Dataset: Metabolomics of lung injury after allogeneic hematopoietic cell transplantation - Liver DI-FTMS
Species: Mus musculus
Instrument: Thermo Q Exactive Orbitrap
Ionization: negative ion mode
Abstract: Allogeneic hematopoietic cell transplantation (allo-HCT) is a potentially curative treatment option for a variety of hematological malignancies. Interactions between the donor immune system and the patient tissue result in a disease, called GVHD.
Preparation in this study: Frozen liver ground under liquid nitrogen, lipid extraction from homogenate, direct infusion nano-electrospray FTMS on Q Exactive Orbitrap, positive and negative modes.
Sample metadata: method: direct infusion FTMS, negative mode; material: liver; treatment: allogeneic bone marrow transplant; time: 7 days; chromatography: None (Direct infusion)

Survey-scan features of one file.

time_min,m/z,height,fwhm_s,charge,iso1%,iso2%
0.97,1587.689,7.9e4,199,-,-,-
1.05,921.738,1.1e5,264,-,-,-
1.05,1441.804,9.7e4,92,-,-,-
1.05,217.085,7.9e4,54,-,-,-
1.14,717.519,8.5e4,22,-,-,-
1.32,829.593,1.2e5,32,-,-,-
1.32,1219.821,9.3e4,97,-,-,-
1.32,720.591,6.6e4,108,-,-,-
1.41,822.530,9.5e4,54,-,-,-
1.41,836.537,9.2e4,70,-,-,-
1.41,1184.815,8.9e4,48,-,-,-
1.41,786.853,6.8e4,38,-,-,-
1.50,915.723,2.3e5,43,-,-,-
1.50,806.589,7.1e4,102,-,-,-
1.59,819.520,9.3e4,38,-,-,-
1.59,1331.827,7.5e4,43,-,-,-
1.59,1431.821,6.7e4,48,-,-,-
1.68,850.577,2.1e5,237,-,-,-
1.68,829.583,1.3e5,226,-,-,-
1.68,1487.696,7.8e4,172,-,-,-
1.86,216.082,8.5e5,156,-,-,-
1.86,830.595,1.1e5,86,-,-,-
1.86,906.772,9.3e4,70,-,-,-
1.95,1187.831,7.5e4,156,-,-,-
2.04,924.760,8.2e4,22,-,-,-
2.04,809.590,8.1e4,135,-,-,-
2.04,865.706,7.5e4,43,-,-,-
2.04,834.611,7.2e4,38,-,-,-
2.13,832.604,9.1e4,65,-,-,-
2.13,849.662,7.2e4,70,-,-,-
2.13,836.618,7.1e4,38,-,-,-
2.22,768.547,3.1e5,194,-,-,-
2.22,829.594,1.7e5,75,1,70,-
2.22,906.771,1.1e5,38,-,-,-
2.22,869.719,9.3e4,22,-,-,-
2.22,745.551,8.4e4,237,-,-,-
2.22,791.521,7.0e4,145,-,-,-
2.22,746.536,6.2e4,59,-,-,-
2.31,1324.814,9.1e4,248,-,-,-
2.49,869.713,9.4e4,167,-,-,-
2.49,217.085,8.2e4,22,-,-,-
2.49,924.760,7.7e4,22,-,-,-
2.49,582.948,6.8e4,54,-,-,-
2.58,814.517,9.2e4,259,-,-,-
2.58,772.611,6.6e4,54,-,-,-
2.67,924.755,9.9e4,156,-,-,-
2.67,251.166,8.2e4,38,-,-,-
2.85,847.584,7.6e4,140,1,82,-
2.85,837.541,6.9e4,38,-,-,-
2.85,1522.691,6.7e4,59,-,-,-
2.94,786.853,7.8e4,113,-,-,-
2.94,1184.816,7.5e4,32,-,-,-
2.94,1390.806,6.8e4,92,-,-,-
3.03,889.707,6.2e5,70,-,-,-
3.03,852.591,1.7e5,253,1,72,-
3.03,906.773,1.2e5,59,-,-,-
3.03,865.706,9.5e4,38,-,-,-
3.12,827.587,2.5e5,81,-,-,-
3.12,822.580,8.0e4,205,-,-,-
3.12,849.662,7.8e4,32,-,-,-
3.12,872.728,7.7e4,118,-,-,-
3.12,1590.794,7.3e4,70,-,-,-
3.12,717.519,7.3e4,86,-,-,-
3.12,855.583,7.1e4,54,-,-,-
3.12,739.545,6.1e4,27,-,-,-
3.21,770.536,2.9e5,167,-,-,-
3.21,821.632,1.0e5,269,-,-,-
3.21,1053.835,7.5e4,81,-,-,-
3.21,632.494,7.4e4,118,-,-,-
3.21,1219.821,7.3e4,48,-,-,-
3.30,875.587,1.1e5,70,-,-,-
3.30,925.763,8.4e4,156,-,-,-
3.30,940.725,7.2e4,22,1,95,-
3.30,910.787,7.2e4,65,-,-,-
3.39,914.711,2.0e5,81,-,-,-
3.39,854.597,1.0e5,108,-,-,-
3.39,715.513,7.4e4,124,-,-,-
3.48,889.707,6.2e5,32,1,89,-
3.48,824.578,5.4e5,248,-,-,-
3.48,826.584,3.1e5,194,-,-,-
3.48,865.701,9.7e4,108,-,-,-
3.75,235.171,1.3e5,172,-,-,-
3.75,877.595,6.4e4,75,-,-,-
3.84,202.078,6.5e5,226,-,-,-
3.93,890.711,5.8e5,27,-,-,-
3.93,827.587,2.4e5,113,-,-,-
3.93,804.574,1.8e5,86,-,-,-
3.93,830.597,1.3e5,118,1,77,-
3.93,875.587,1.1e5,48,-,-,-
3.93,870.724,1.0e5,195,-,-,-
3.93,941.734,9.6e4,86,-,-,-
3.93,196.843,9.6e4,86,-,-,-
3.93,940.721,9.0e4,102,-,-,-
3.93,750.545,7.9e4,189,-,-,-
3.93,927.725,7.2e4,48,-,-,-
3.93,678.487,7.0e4,48,-,-,-
4.02,817.536,8.2e5,43,-,-,-
4.02,892.726,7.4e5,43,-,-,-
4.02,873.733,7.5e4,86,-,-,-
4.02,944.745,7.4e4,75,-,-,-
